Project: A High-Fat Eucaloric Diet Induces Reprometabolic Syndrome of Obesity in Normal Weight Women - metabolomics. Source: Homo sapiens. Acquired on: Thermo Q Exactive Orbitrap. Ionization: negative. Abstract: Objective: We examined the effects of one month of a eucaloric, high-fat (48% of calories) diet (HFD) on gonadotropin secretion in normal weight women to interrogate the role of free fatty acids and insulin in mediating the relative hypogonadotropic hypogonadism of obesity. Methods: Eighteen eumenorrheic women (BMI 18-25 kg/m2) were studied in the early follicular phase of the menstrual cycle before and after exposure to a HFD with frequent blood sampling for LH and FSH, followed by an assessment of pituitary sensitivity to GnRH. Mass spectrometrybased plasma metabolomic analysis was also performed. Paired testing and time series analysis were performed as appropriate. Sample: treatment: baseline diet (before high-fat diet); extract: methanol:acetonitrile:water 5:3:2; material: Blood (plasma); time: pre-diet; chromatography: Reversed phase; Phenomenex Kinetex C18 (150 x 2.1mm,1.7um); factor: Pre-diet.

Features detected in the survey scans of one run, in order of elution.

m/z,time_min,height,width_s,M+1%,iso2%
82.002,1.52,2.8e4,6,-,-
478.975,1.52,2.7e4,7,-,-
673.995,1.52,2.4e4,4,-,-
696.953,1.52,2.2e4,4,-,-
822.983,1.52,2.1e4,3,-,-
171.138,1.52,1.8e4,3,-,-
400.956,1.52,1.7e4,4,-,-
83.010,1.52,1.5e4,3,-,-
193.072,1.52,1.5e4,4,-,-
277.988,1.52,1.3e4,2,-,-
387.027,1.53,3.8e5,6,-,-
523.001,1.53,3.6e5,5,18,-
576.973,1.53,3.1e5,5,12,-
181.009,1.53,2.6e5,7,-,-
166.993,1.53,2.5e5,13,-,-
590.989,1.53,2.4e5,5,-,-
605.005,1.53,1.6e5,5,-,-
113.980,1.53,1.4e5,12,-,-
224.023,1.53,1.1e5,7,16,-
141.020,1.53,8.8e4,7,-,-
306.027,1.53,8.2e4,6,-,-
398.987,1.53,8.2e4,9,-,-
712.950,1.53,7.1e4,5,-,-
619.020,1.53,6.8e4,5,-,-
726.965,1.53,6.7e4,5,-,-
682.938,1.53,4.0e4,5,-,-
480.990,1.53,4.0e4,7,-,-
126.961,1.53,3.7e4,9,-,-
109.985,1.53,3.7e4,15,-,-
754.995,1.53,3.6e4,5,-,-
396.972,1.53,3.5e4,8,-,-
140.970,1.53,3.1e4,8,-,-
796.910,1.53,3.0e4,6,-,-
628.966,1.53,2.8e4,4,-,-
538.020,1.53,2.8e4,5,-,-
810.925,1.53,2.7e4,5,-,-
142.011,1.53,2.4e4,11,-,-
443.003,1.53,2.0e4,4,-,-
778.956,1.53,1.9e4,3,-,-
151.061,1.53,1.8e4,3,-,-
73.015,1.53,1.7e4,2,-,-
85.039,1.53,1.6e4,3,-,-
194.057,1.53,1.3e4,5,-,-
127.004,1.53,9.6e4,9,-,-
124.000,1.53,3.2e4,10,-,-
99.990,1.53,1.8e4,3,-,-
476.965,1.53,1.8e4,5,-,-
100.998,1.54,1.4e5,2,-,-
672.992,1.54,1.1e5,5,-,-
141.010,1.54,8.9e4,3,-,-
659.980,1.54,3.4e4,4,-,-
824.942,1.54,2.6e4,4,-,-
442.002,1.54,8.7e4,6,-,-
687.008,1.54,6.6e4,5,-,-
742.938,1.54,6.0e4,5,-,-
551.033,1.54,5.0e4,5,-,-
591.992,1.54,4.6e4,5,-,-
606.008,1.54,3.1e4,4,-,-
567.006,1.54,2.8e4,4,-,-
738.867,1.54,2.7e4,7,-,-
684.894,1.54,2.6e4,5,-,-
716.997,1.54,2.3e4,4,-,-
820.871,1.54,2.3e4,5,-,-
560.978,1.54,2.1e4,4,-,-
675.953,1.54,2.0e4,3,-,-
537.017,1.55,1.8e5,5,-,-
292.011,1.55,1.8e5,7,-,-
469.029,1.55,1.4e5,5,12,-
374.014,1.55,1.0e5,6,23,-
634.994,1.55,5.7e4,4,-,-
701.023,1.55,2.5e4,3,-,-
770.969,1.55,2.5e4,4,-,-
606.963,1.56,1.8e5,5,18,11
620.978,1.56,1.1e5,5,17,-
728.924,1.56,6.4e4,6,-,-
752.883,1.56,2.4e4,5,-,-
698.908,1.56,2.2e4,3,-,-
766.898,1.56,1.8e4,4,-,-
715.911,1.56,1.6e4,3,-,-
548.921,1.56,3.1e4,6,-,-
227.101,1.56,1.7e4,5,-,-
838.955,1.56,1.7e4,3,-,-
388.985,1.57,3.8e5,6,11,7
510.944,1.57,3.7e5,6,11,10
456.972,1.57,3.5e5,6,11,7
524.960,1.57,3.1e5,6,15,8
496.928,1.57,2.9e5,7,8,-
578.931,1.57,2.5e5,6,12,8
320.997,1.57,2.3e5,5,-,-
592.947,1.57,2.2e5,5,16,-
538.975,1.57,2.2e5,5,16,10
470.988,1.57,2.1e5,6,13,-
277.995,1.57,1.8e5,8,26,-
129.004,1.57,1.7e5,9,-,-
564.916,1.57,1.7e5,7,16,-
263.980,1.57,1.5e5,10,-,-
660.935,1.57,1.4e5,5,15,-
674.950,1.57,1.3e5,5,-,-
403.000,1.57,1.3e5,5,12,-
552.991,1.57,1.1e5,5,14,-
